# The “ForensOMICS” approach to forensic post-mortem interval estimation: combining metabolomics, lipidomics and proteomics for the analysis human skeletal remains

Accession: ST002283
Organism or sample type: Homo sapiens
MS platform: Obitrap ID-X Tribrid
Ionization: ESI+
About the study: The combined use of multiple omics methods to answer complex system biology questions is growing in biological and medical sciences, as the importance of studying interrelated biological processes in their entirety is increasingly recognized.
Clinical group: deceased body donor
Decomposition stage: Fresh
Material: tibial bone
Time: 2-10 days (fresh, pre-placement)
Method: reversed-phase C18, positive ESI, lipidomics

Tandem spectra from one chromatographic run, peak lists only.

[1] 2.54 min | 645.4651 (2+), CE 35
picco 133.086: 100
picco 177.112: 46
picco 173.456: 40
picco 173.466: 38
picco 1009.742: 18
picco 221.138: 16
picco 117.091: 16
picco 637.449: 14
picco 1097.802: 13
picco 221.640: 13
picco 313.310: 12
picco 314.313: 11
picco 346.244: 11
picco 345.235: 11
picco 1053.765: 10
picco 353.217: 9
picco 917.574: 9
picco 322.998: 9

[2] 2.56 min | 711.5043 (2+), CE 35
picco 133.086: 100
picco 177.112: 48
picco 221.138: 22
picco 313.310: 18
picco 703.493: 15
picco 173.456: 15
picco 173.465: 14
picco 1096.789: 10
picco 1184.841: 10
picco 711.496: 10
picco 199.125: 10
picco 243.151: 10
picco 357.335: 9
picco 702.990: 9
picco 265.164: 9
picco 309.190: 9
picco 872.540: 8
picco 1228.863: 7

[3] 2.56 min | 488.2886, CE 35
picco 471.332: 100
picco 359.208: 74
picco 89.059: 71
picco 277.216: 63
picco 133.085: 57
picco 121.064: 55
picco 411.068: 39
picco 353.065: 38
picco 139.849: 35
picco 91.034: 34
picco 149.854: 32
picco 159.066: 31

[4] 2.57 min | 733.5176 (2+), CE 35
picco 133.085: 100
picco 173.466: 53
picco 173.456: 49
picco 177.112: 45
picco 134.089: 19
picco 221.138: 19
picco 313.309: 18
picco 178.115: 18
picco 735.021: 17
picco 1186.841: 17
picco 695.524: 16
picco 961.187: 15
picco 199.626: 14
picco 692.459: 14
picco 369.944: 14
picco 1127.671: 12
picco 323.098: 12
picco 726.009: 11

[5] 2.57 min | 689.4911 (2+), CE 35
picco 173.462: 100
picco 133.086: 79
picco 177.112: 45
picco 221.138: 20
picco 689.489: 13
picco 265.164: 11
picco 1052.766: 11
picco 916.565: 10
picco 353.216: 10
picco 199.125: 9
picco 229.651: 9
picco 358.701: 9
picco 449.026: 8
picco 219.123: 8
picco 243.652: 7
picco 147.675: 7
picco 325.152: 7
picco 153.199: 7

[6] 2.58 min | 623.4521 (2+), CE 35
picco 133.086: 100
picco 177.112: 52
picco 221.138: 40
picco 173.465: 22
picco 313.309: 15
picco 199.125: 15
picco 117.091: 15
picco 147.355: 13
picco 173.455: 11
picco 916.567: 10
picco 353.217: 10
picco 784.488: 10
picco 309.191: 9
picco 131.070: 9
picco 357.337: 9
picco 740.462: 9
picco 920.683: 8
picco 1008.737: 8

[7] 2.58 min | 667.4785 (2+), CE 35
picco 133.086: 100
picco 177.112: 69
picco 173.463: 52
picco 221.138: 27
picco 313.310: 23
picco 199.125: 23
picco 658.966: 21
picco 353.217: 19
picco 828.515: 17
picco 667.476: 17
picco 1096.789: 17
picco 243.151: 14
picco 357.335: 13
picco 309.190: 13
picco 1052.761: 13
picco 920.682: 13
picco 740.463: 12
picco 397.243: 11

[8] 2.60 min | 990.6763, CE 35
picco 133.085: 100
picco 177.112: 54
picco 221.138: 39
picco 741.737: 39
picco 605.537: 38
picco 830.700: 37
picco 480.324: 35
picco 676.125: 35
picco 450.106: 34
picco 358.212: 33
picco 590.386: 32
picco 281.912: 32
picco 164.863: 29

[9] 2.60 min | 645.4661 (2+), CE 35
picco 133.085: 100
picco 177.112: 50
picco 173.456: 36
picco 173.466: 29
picco 221.138: 23
picco 117.091: 21
picco 417.434: 11
picco 665.504: 10
picco 636.952: 9
picco 740.457: 9
picco 784.477: 9
picco 265.164: 9
picco 723.432: 9
picco 632.974: 9
picco 1124.694: 9
picco 157.614: 8
picco 249.174: 7
picco 218.949: 7

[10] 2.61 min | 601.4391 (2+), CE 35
picco 133.086: 100
picco 173.459: 54
picco 177.112: 46
picco 221.138: 17
picco 134.089: 17
picco 313.310: 13
picco 965.718: 11
picco 117.091: 11
picco 1009.746: 11
picco 357.336: 10
picco 812.485: 9
picco 1053.771: 9
picco 221.640: 9
picco 593.929: 9
picco 829.522: 9
picco 484.597: 8
picco 877.672: 8
picco 312.246: 8

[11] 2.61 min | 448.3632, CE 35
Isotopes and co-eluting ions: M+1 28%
picco 89.059: 100
picco 133.086: 84
picco 70.065: 67
picco 174.932: 30
picco 343.122: 30
picco 195.994: 30
picco 176.178: 28
picco 241.731: 25

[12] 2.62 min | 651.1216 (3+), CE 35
picco 173.459: 100
picco 177.112: 74
picco 221.138: 34
picco 265.164: 20
picco 385.368: 18
picco 353.216: 18
picco 155.099: 17
picco 1917.270: 13
picco 309.190: 11
picco 175.096: 11
picco 342.859: 11
picco 229.652: 11
picco 1554.165: 11
picco 900.556: 11
picco 207.639: 10
picco 443.345: 10
picco 828.514: 10
picco 992.748: 10

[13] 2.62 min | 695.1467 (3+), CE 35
picco 173.464: 100
picco 177.112: 74
picco 221.138: 53
picco 173.455: 42
picco 1344.945: 31
picco 1706.985: 28
picco 944.793: 27
picco 1132.488: 24
picco 156.861: 21
picco 473.897: 21
picco 229.651: 20
picco 269.140: 20
picco 236.478: 19
picco 194.772: 19
picco 285.170: 18
picco 203.835: 17
picco 156.271: 17

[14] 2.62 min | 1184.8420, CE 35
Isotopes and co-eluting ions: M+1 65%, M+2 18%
picco 133.086: 100
picco 1168.816: 54
picco 177.111: 46
picco 1106.284: 32
picco 537.745: 28
picco 661.492: 27
picco 354.439: 26
picco 220.854: 26
picco 350.348: 25
picco 169.933: 23
picco 353.969: 23
picco 195.036: 22
picco 252.282: 22
picco 203.863: 22
picco 255.032: 22
picco 150.078: 20
picco 175.096: 20
picco 134.089: 19

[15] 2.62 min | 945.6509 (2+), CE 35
picco 173.465: 100
picco 173.455: 57
picco 177.112: 30
picco 221.137: 18
picco 1496.646: 13
picco 397.419: 11
picco 860.839: 11
picco 1254.945: 11
picco 747.716: 11
picco 1809.838: 11
picco 229.651: 10
picco 163.027: 10
picco 178.776: 10
picco 672.253: 10
picco 303.741: 9
picco 212.556: 9
picco 553.639: 9
picco 196.358: 9

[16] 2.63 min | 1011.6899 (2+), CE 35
picco 173.466: 100
picco 173.456: 97
picco 1141.171: 28
picco 1003.674: 28
picco 409.695: 26
picco 947.599: 26
picco 940.924: 25
picco 326.455: 25
picco 1047.286: 25
picco 399.614: 25
picco 636.325: 25
picco 825.211: 24
picco 175.532: 24
picco 272.885: 24
picco 168.159: 23
picco 219.947: 22
picco 178.583: 21
picco 223.467: 20

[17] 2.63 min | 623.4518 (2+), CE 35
picco 133.086: 100
picco 177.112: 55
picco 173.464: 44
picco 221.138: 26
picco 313.309: 18
picco 117.091: 16
picco 199.125: 15
picco 615.440: 15
picco 696.434: 12
picco 1052.764: 11
picco 357.336: 11
picco 964.712: 11
picco 243.150: 10
picco 872.537: 10
picco 828.513: 10
picco 173.455: 9
picco 353.216: 8
picco 1008.733: 8

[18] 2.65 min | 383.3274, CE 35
picco 86.060: 100
picco 299.736: 23
picco 208.021: 19
picco 346.726: 19
picco 76.936: 16

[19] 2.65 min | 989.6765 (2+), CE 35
picco 173.458: 100
picco 173.467: 25
picco 953.054: 20
picco 876.617: 19
picco 670.506: 19
picco 820.346: 19
picco 630.879: 18
picco 541.232: 17
picco 177.111: 17
picco 604.139: 16
picco 334.173: 16
picco 540.657: 16
picco 575.749: 16
picco 411.257: 15
picco 430.251: 15
picco 247.151: 14
picco 214.551: 14
picco 414.197: 14

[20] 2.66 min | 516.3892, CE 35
picco 227.127: 100
picco 89.059: 72
picco 516.382: 72
picco 245.137: 70
picco 137.102: 68

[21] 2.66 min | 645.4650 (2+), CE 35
picco 133.086: 100
picco 177.112: 38
picco 173.457: 30
picco 147.358: 21
picco 147.368: 13
picco 173.466: 12
picco 357.336: 12
picco 147.349: 12
picco 221.138: 10
picco 117.091: 10
picco 134.089: 10
picco 960.579: 10
picco 199.125: 10
picco 175.096: 9
picco 313.309: 9
picco 243.152: 9
picco 784.490: 8
picco 872.539: 7

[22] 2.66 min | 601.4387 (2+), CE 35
picco 133.085: 100
picco 173.458: 79
picco 177.112: 70
picco 221.138: 34
picco 313.309: 30
picco 964.710: 21
picco 173.467: 19
picco 199.125: 18
picco 353.217: 16
picco 357.336: 16
picco 175.096: 15
picco 723.434: 15
picco 1052.759: 15
picco 920.688: 14
picco 480.803: 14
picco 592.926: 14
picco 593.425: 13
picco 828.518: 13

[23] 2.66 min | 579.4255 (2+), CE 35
picco 133.085: 100
picco 173.463: 61
picco 177.112: 41
picco 221.138: 17
picco 173.454: 12
picco 353.216: 10
picco 265.165: 9
picco 828.522: 9
picco 357.337: 9
picco 591.356: 8
picco 117.091: 8
picco 915.646: 8
picco 697.447: 8
picco 199.125: 8
picco 131.070: 7
picco 450.777: 7
picco 554.663: 7
picco 313.307: 7

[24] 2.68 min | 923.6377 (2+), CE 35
picco 173.459: 100
picco 177.112: 57
picco 925.141: 29
picco 916.129: 26
picco 221.138: 25
picco 385.367: 24
picco 915.624: 23
picco 1242.865: 18
picco 1066.935: 18
picco 309.190: 18
picco 1225.751: 16
picco 1556.217: 15
picco 1226.625: 15
picco 175.096: 15
picco 256.235: 14
picco 229.098: 14
picco 185.932: 13
picco 191.175: 13

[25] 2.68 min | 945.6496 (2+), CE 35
picco 173.461: 100
picco 177.112: 31
picco 1608.977: 12
picco 1604.321: 11
picco 691.959: 11
picco 1435.026: 10
picco 220.892: 10
picco 570.405: 10
picco 787.039: 10
picco 341.340: 10
picco 1445.646: 10
picco 346.466: 9
picco 207.265: 8
picco 245.946: 8
picco 215.573: 8

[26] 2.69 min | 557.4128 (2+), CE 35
picco 133.085: 100
picco 177.112: 59
picco 173.460: 55
picco 221.138: 27
picco 147.356: 22
picco 134.089: 18
picco 549.400: 17
picco 199.125: 15
picco 221.639: 15
picco 265.164: 14
picco 313.310: 12
picco 636.384: 12
picco 428.763: 11
picco 877.657: 11
picco 117.091: 11
picco 147.366: 10
picco 178.115: 10
picco 715.460: 9

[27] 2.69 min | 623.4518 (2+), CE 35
picco 173.462: 100
picco 133.086: 90
picco 177.112: 43
picco 221.138: 24
picco 117.091: 18
picco 516.310: 14
picco 199.124: 13
picco 300.066: 13
picco 191.515: 13
picco 296.596: 13
picco 131.070: 12
picco 180.279: 12
picco 203.133: 12
picco 146.094: 11
picco 299.170: 11
picco 212.619: 11
picco 240.103: 11
picco 208.680: 11

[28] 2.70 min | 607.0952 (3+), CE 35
picco 177.112: 100
picco 173.458: 76
picco 221.138: 71
picco 199.125: 31
picco 341.342: 27
picco 243.150: 22
picco 385.368: 19
picco 229.651: 18
picco 265.164: 18
picco 309.191: 13
picco 635.385: 13
picco 785.492: 13
picco 173.467: 12
picco 207.638: 12
picco 283.175: 11
picco 397.245: 11
picco 723.440: 11
picco 1658.273: 10

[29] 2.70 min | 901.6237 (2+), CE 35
picco 177.112: 100
picco 173.456: 60
picco 173.466: 58
picco 221.138: 32
picco 894.106: 28
picco 341.341: 26
picco 893.612: 25
picco 199.124: 23
picco 903.127: 21
picco 309.191: 21
picco 935.682: 19
picco 1479.030: 18
picco 217.509: 18
picco 444.874: 17
picco 1523.040: 16
picco 175.096: 15
picco 283.175: 15
picco 406.126: 14

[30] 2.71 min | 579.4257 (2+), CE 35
picco 173.458: 100
picco 133.086: 86
picco 581.366: 62
picco 177.112: 41
picco 173.467: 34
picco 545.351: 22
picco 221.138: 20
picco 266.367: 17
picco 215.742: 16
picco 331.118: 16
picco 133.146: 15
picco 177.921: 15
picco 222.256: 14
picco 134.089: 12
picco 133.865: 11
picco 120.431: 11
